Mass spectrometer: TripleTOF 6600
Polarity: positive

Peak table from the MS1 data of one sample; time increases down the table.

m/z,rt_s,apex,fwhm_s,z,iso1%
450.549,360,2.1e3,4,-,-
452.246,360,2.0e3,4,-,-
442.897,360,2.0e3,3,-,-
453.558,360,1.9e3,4,3,71
492.987,360,1.8e3,13,2,64
614.267,360,1.8e3,21,2,55
1173.607,360,1.8e3,17,1,71
598.359,360,1.8e3,3,-,-
351.653,360,1.5e3,3,-,-
339.915,360,1.5e3,3,-,-
600.759,360,1.4e3,4,-,-
443.575,360,1.4e3,3,3,65
675.821,360,1.4e3,3,-,-
445.560,360,1.4e3,5,3,59
452.885,360,1.3e3,3,3,93
362.489,360,1.2e3,3,-,-
444.892,360,1.2e3,3,3,77
578.767,360,1.1e3,3,-,-
526.252,360,1.1e3,3,-,-
634.972,361,6.8e3,4,3,102
423.256,361,3.6e3,4,3,73
606.281,361,3.0e3,17,2,60
332.214,361,1.6e3,3,-,-
442.560,361,1.2e3,5,-,-
386.539,361,1.2e3,13,-,-
396.712,362,6.9e3,4,2,43
396.962,362,5.5e3,4,-,-
528.613,362,4.4e3,3,3,79
682.858,362,4.1e3,3,1,30
457.233,362,3.4e3,17,1,24
410.182,362,3.1e3,18,-,-
944.931,362,2.9e3,3,2,66
945.183,362,2.7e3,3,-,-
400.704,362,2.7e3,4,-,-
523.291,362,2.4e3,4,3,90
400.956,362,2.3e3,2,-,-
533.601,362,2.0e3,2,3,137
393.214,362,2.0e3,4,-,-
387.225,362,1.7e3,3,-,-
944.682,362,1.4e3,3,1,73
472.267,362,1.3e3,5,-,-
496.982,362,1.3e3,12,2,55
765.866,363,5.3e3,3,2,78
384.436,363,3.7e3,4,2,34
521.577,363,3.1e3,4,3,80
384.687,363,2.9e3,4,-,-
430.227,363,2.8e3,3,2,42
510.490,363,2.8e3,4,2,34
409.512,363,2.8e3,18,-,-
405.192,363,2.8e3,14,-,-
657.342,363,2.7e3,15,1,59
392.924,363,2.6e3,3,-,-
506.268,363,2.5e3,3,-,-
359.190,363,2.4e3,4,-,-
399.862,363,2.3e3,17,3,63
393.174,363,2.1e3,3,-,-
515.572,363,1.8e3,4,-,-
468.224,363,1.7e3,3,-,-
351.420,363,1.4e3,3,-,-
717.372,363,1.3e3,3,-,-
526.908,363,1.3e3,3,3,100
1137.862,363,1.3e3,3,-,-
523.563,363,1.3e3,3,-,-
660.848,363,1.2e3,6,-,-
483.751,363,1.2e3,13,-,-
483.500,363,1.1e3,12,2,56
378.164,363,1.1e3,3,-,-
474.253,364,4.4e3,4,-,-
474.002,364,3.7e3,3,2,60
904.418,364,2.7e3,3,2,68
615.818,364,2.6e3,22,2,90
650.331,364,1.9e3,12,-,-
243.684,364,1.8e3,3,-,-
904.167,364,1.5e3,3,2,168
631.667,364,1.4e3,3,3,92
486.828,364,1.4e3,3,-,-
1138.196,364,1.1e3,3,-,-
545.291,365,1.3e3,4,3,97
545.459,365,1.1e3,4,-,-
610.649,365,3.4e3,14,3,91
543.223,366,6.3e3,4,3,80
803.355,366,5.0e3,4,2,83
548.548,366,4.7e3,4,3,71
407.669,366,4.5e3,4,2,47
330.831,366,4.1e3,4,-,-
407.920,366,3.8e3,4,2,25
535.905,366,3.3e3,5,3,88
710.364,366,3.3e3,4,1,37
754.113,366,2.6e3,3,2,58
952.528,366,2.6e3,4,1,47
470.769,366,2.5e3,4,2,44
506.258,366,2.3e3,4,1,40
487.758,366,2.1e3,4,-,-
548.212,366,2.1e3,3,-,-
726.348,366,1.9e3,3,-,-
411.664,366,1.9e3,3,-,-
326.685,366,1.8e3,4,-,-
806.347,366,1.7e3,3,2,80
753.861,366,1.7e3,3,2,128
732.345,366,1.6e3,3,-,-
248.106,366,1.6e3,3,-,-
537.898,366,1.6e3,4,3,94
299.140,366,1.5e3,3,2,48
495.741,366,1.5e3,4,2,57
814.332,366,1.4e3,3,2,92
411.915,366,1.4e3,3,-,-
404.174,366,1.3e3,3,-,-
404.421,366,1.3e3,3,-,-
561.622,366,1.2e3,3,-,-
822.318,366,1.1e3,3,-,-
403.672,366,1.1e3,3,-,-
355.685,367,9.6e3,4,2,39
307.127,367,6.7e3,4,2,33
242.782,367,6.5e3,4,3,39
371.654,367,5.8e3,4,2,39
371.151,367,4.7e3,4,-,-
356.677,367,3.9e3,4,2,33
539.277,367,2.1e3,4,1,31
595.790,367,1.8e3,4,2,70
233.148,367,1.6e3,4,-,-
467.612,367,1.6e3,4,-,-
132.100,367,1.5e3,4,-,-
237.456,367,1.3e3,4,-,-
374.520,368,9.3e3,4,3,62
387.169,368,6.5e3,4,3,54
375.851,368,4.8e3,4,3,60
478.736,368,3.1e3,3,2,46
577.269,368,2.5e3,4,2,56
392.494,368,2.1e3,4,-,-
572.265,368,1.7e3,3,2,62
563.774,368,1.6e3,4,-,-
290.629,368,1.6e3,4,-,-
580.248,368,1.5e3,4,2,72
722.402,368,1.4e3,4,-,-
480.733,368,1.4e3,4,-,-
382.507,368,1.1e3,3,-,-
381.843,368,1.1e3,4,-,-
585.273,368,1.1e3,4,-,-
290.880,368,1.1e3,4,-,-
408.743,369,2.9e3,4,2,42
665.346,369,2.9e3,3,2,47
585.768,369,1.7e3,4,-,-
586.017,369,1.0e3,3,-,-
392.860,370,9.7e3,4,3,60
181.024,370,4.5e3,7,-,-
526.851,370,2.7e3,3,-,-
325.199,370,2.6e3,36,-,-
472.268,370,2.5e3,3,-,-
590.083,370,2.5e3,3,-,-
589.832,370,2.4e3,3,2,85
527.051,370,2.2e3,3,-,-
526.650,370,2.1e3,3,-,-
472.068,370,1.9e3,3,-,-
183.022,370,1.9e3,7,-,-
658.315,370,1.7e3,3,-,-
472.469,370,1.6e3,3,-,-
527.252,370,1.5e3,3,-,-
658.563,370,1.2e3,3,-,-
394.191,370,1.1e3,4,3,53
481.248,371,8.8e3,4,1,11
401.041,371,7.6e3,4,2,32
400.873,371,6.5e3,4,3,84
601.056,371,5.7e3,4,-,-
481.448,371,4.8e3,4,-,-
600.805,371,4.5e3,4,2,91
481.647,371,3.4e3,4,-,-
490.644,371,3.1e3,4,-,-
401.375,371,2.6e3,4,3,84
490.443,371,2.4e3,4,-,-
490.844,371,2.4e3,4,-,-
601.559,371,2.0e3,4,-,-
409.038,371,1.9e3,4,-,-
487.445,371,1.5e3,4,-,-
487.645,371,1.3e3,3,-,-
487.244,371,1.3e3,4,-,-
514.284,371,1.2e3,4,-,-
491.044,371,1.2e3,4,-,-
495.273,371,1.1e3,3,-,-
613.055,371,1.1e3,4,-,-
612.805,371,1.1e3,3,2,103
583.029,372,1.9e3,3,2,88
439.222,372,1.6e3,7,-,-
656.335,372,1.4e3,4,-,-
466.827,373,1.9e3,4,-,-
466.625,373,1.5e3,3,-,-
467.026,373,1.3e3,3,-,-
309.103,374,8.7e3,3,2,32
585.261,374,8.6e3,4,-,-
380.190,374,7.8e3,3,1,21
272.606,374,7.6e3,3,2,28
282.144,374,7.4e3,3,2,33
431.889,374,5.2e3,4,3,81
293.129,374,4.8e3,3,2,43
294.124,374,4.4e3,3,2,29
607.242,374,4.3e3,4,1,33
622.326,374,3.5e3,4,1,29
601.228,374,3.1e3,4,1,32
286.101,374,2.9e3,3,1,23
434.561,374,2.8e3,4,3,75
201.080,374,2.8e3,3,3,29
